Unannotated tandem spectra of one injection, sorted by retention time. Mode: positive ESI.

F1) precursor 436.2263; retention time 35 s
strong (>30%): 235.144 263.139 352.187
medium (5-30%): 122.060 188.092 265.154 275.139 283.165 364.187 382.198

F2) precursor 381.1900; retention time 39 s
strong (>30%): 297.144
medium (5-30%): 86.096 132.102 173.129 201.123 210.113 219.134 251.139 327.155 345.166

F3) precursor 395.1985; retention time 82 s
strong (>30%): 86.096 128.107 275.160
medium (5-30%): 229.155 230.139 233.150 257.149 311.159 311.188
weak (<5%): 215.139

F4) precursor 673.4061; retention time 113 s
strong (>30%): 170.092 183.149 463.267 560.320 673.404
medium (5-30%): 86.097 98.060 110.071 126.055 211.144

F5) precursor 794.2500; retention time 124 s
strong (>30%): 196.060 224.055 242.066
medium (5-30%): 166.050 181.037 194.045 212.055
weak (<5%): 137.047 153.054 225.063

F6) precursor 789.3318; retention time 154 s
strong (>30%): 147.044 204.102 789.333
medium (5-30%): 119.049 162.055 190.050 203.118 292.202 438.239 643.299

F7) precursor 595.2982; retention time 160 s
strong (>30%): 263.139
medium (5-30%): 221.129 249.123 251.139 269.149 279.134 287.160
weak (<5%): 86.097 174.077 297.144

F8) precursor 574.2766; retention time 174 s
strong (>30%): 353.147 412.221 574.274
medium (5-30%): 140.068 299.136 395.194 424.220 454.231
weak (<5%): 256.094 538.251

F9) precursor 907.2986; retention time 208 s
strong (>30%): 205.047 455.131
medium (5-30%): 451.136 469.145 889.284 907.298
weak (<5%): 162.055 425.122

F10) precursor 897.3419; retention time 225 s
strong (>30%): 463.184 897.342
medium (5-30%): 106.027 137.069 242.079 256.094 287.135
weak (<5%): 228.064 274.105

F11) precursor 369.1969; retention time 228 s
strong (>30%): 229.075 351.184 369.194
medium (5-30%): 175.039 207.066 241.111 247.084 269.107 281.077 333.173

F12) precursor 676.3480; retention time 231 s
strong (>30%): 529.294
medium (5-30%): 170.100 272.119 277.217 426.267 601.313
weak (<5%): 316.158 334.219 352.231 676.345

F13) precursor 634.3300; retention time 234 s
strong (>30%): 277.216 295.226
medium (5-30%): 76.022 162.022 176.037 179.049 193.064 233.059 308.091 487.284

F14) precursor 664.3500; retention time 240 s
strong (>30%): 151.112 307.226
medium (5-30%): 99.080 137.096 162.022 177.127 179.049 233.059 275.200 308.090

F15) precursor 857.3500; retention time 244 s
strong (>30%): 147.044
medium (5-30%): 177.054 550.185 681.299
weak (<5%): 122.042 145.029 191.069 289.156 323.091 829.921

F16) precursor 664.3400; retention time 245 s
strong (>30%): 151.112 307.226
medium (5-30%): 99.081 137.096 162.022 177.127 179.049 233.059 275.200 308.091

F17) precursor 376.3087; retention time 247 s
strong (>30%): 218.154 263.139
medium (5-30%): 115.124 173.117 210.260 211.974 295.226

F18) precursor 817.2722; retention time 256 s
strong (>30%): 145.028 177.055
medium (5-30%): 117.033 181.051 401.122
weak (<5%): 291.763 397.130 462.793 696.144

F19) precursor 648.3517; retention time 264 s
strong (>30%): 179.048 277.216 309.242
medium (5-30%): 76.022 151.112 162.022 233.059 308.092 469.271 501.299

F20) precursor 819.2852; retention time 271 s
strong (>30%): 145.028 177.055
medium (5-30%): 117.033 167.070 181.050 191.070
weak (<5%): 233.084 401.121 518.734 763.931

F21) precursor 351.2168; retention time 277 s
strong (>30%): 225.110 351.214
medium (5-30%): 90.977 290.866

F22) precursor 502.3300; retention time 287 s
strong (>30%): 340.283 382.293 502.335
medium (5-30%): 466.312
weak (<5%): 81.070 105.142 143.032 279.232 311.741 412.308

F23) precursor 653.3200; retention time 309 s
strong (>30%): 317.053
medium (5-30%): 125.000 166.050 219.077 237.087 653.325
weak (<5%): 81.070 193.063 337.274 340.292

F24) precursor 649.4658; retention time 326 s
strong (>30%): 649.465
medium (5-30%): 337.234 353.230
weak (<5%): 120.081 319.225 335.220 336.223 337.272 353.271 631.455

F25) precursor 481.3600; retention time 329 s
strong (>30%): 86.097
medium (5-30%): 348.327
weak (<5%): 88.112 131.898 180.233 184.073 317.243 318.249

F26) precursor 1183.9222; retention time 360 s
strong (>30%): 335.219 591.462 615.460
medium (5-30%): 195.100 235.131
weak (<5%): 427.442 591.385 600.788 965.891 1085.879

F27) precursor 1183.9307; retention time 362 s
strong (>30%): 195.100 335.218 591.461 615.461
medium (5-30%): 91.930 235.131 313.003 328.688 409.042 602.806

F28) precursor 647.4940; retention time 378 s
strong (>30%): 647.493
medium (5-30%): 335.219 391.245 423.172 479.234 535.296 591.360
weak (<5%): 313.272 333.201 367.110

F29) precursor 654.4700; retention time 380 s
strong (>30%): 654.479
medium (5-30%): 317.209 318.211
weak (<5%): 95.086 247.919 373.235 373.976 374.238 605.583 618.541

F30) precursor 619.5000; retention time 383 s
strong (>30%): 619.499
medium (5-30%): 335.218 339.191
weak (<5%): 137.934 207.974 210.877 221.114 325.211

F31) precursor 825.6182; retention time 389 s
strong (>30%): 288.159 334.165 352.176
medium (5-30%): 242.154 243.138 260.164 270.149 298.145 306.169 316.155

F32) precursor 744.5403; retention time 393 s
strong (>30%): 744.539
medium (5-30%): 244.133 308.148 460.268 572.392 684.515
weak (<5%): 130.827 253.107 262.143 632.407

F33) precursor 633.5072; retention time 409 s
strong (>30%): 349.235 633.507
medium (5-30%): 249.146
weak (<5%): 105.900 280.337 306.021 428.768 438.496 581.255 626.391

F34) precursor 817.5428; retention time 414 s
strong (>30%): 817.543
medium (5-30%): 535.288 537.303
weak (<5%): 81.070 133.975 170.115 180.112 284.052 720.183

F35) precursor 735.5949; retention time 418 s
strong (>30%): 279.134 391.259 409.269 521.393
medium (5-30%): 134.982 251.138 297.144 623.498 651.530 735.587

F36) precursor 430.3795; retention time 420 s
strong (>30%): 164.083 165.091 430.380
medium (5-30%): 136.088 166.094 205.122
weak (<5%): 90.977 121.065 137.096 177.091

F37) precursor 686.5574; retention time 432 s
strong (>30%): 169.050 195.065 241.071
medium (5-30%): 151.076 169.086 179.071 197.081 223.060 259.081 297.132

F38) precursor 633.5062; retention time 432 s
strong (>30%): 349.235 633.507
medium (5-30%): 209.115 249.146

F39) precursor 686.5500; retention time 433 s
strong (>30%): 151.075 169.050 195.065 197.080 241.071
medium (5-30%): 141.055 169.086 179.070 223.061 297.134

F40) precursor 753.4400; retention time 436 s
strong (>30%): 753.445
medium (5-30%): 156.964 325.214 451.223 473.206 475.218
weak (<5%): 160.917 477.947 586.983

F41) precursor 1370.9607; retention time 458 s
strong (>30%): 439.204 495.266 496.269 551.328 552.331 607.391 608.394 663.455 664.458
medium (5-30%): 440.207

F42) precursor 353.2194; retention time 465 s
strong (>30%): 230.140
medium (5-30%): 124.087 148.087
weak (<5%): 83.061 189.113

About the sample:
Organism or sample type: Zea mays
Instrument: Q-Exactive
Preparation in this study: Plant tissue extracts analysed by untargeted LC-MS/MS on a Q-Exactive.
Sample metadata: time: time point T3; treatment: uninoculated control; material: seed
Project: Corn Time Laps II
MassIVE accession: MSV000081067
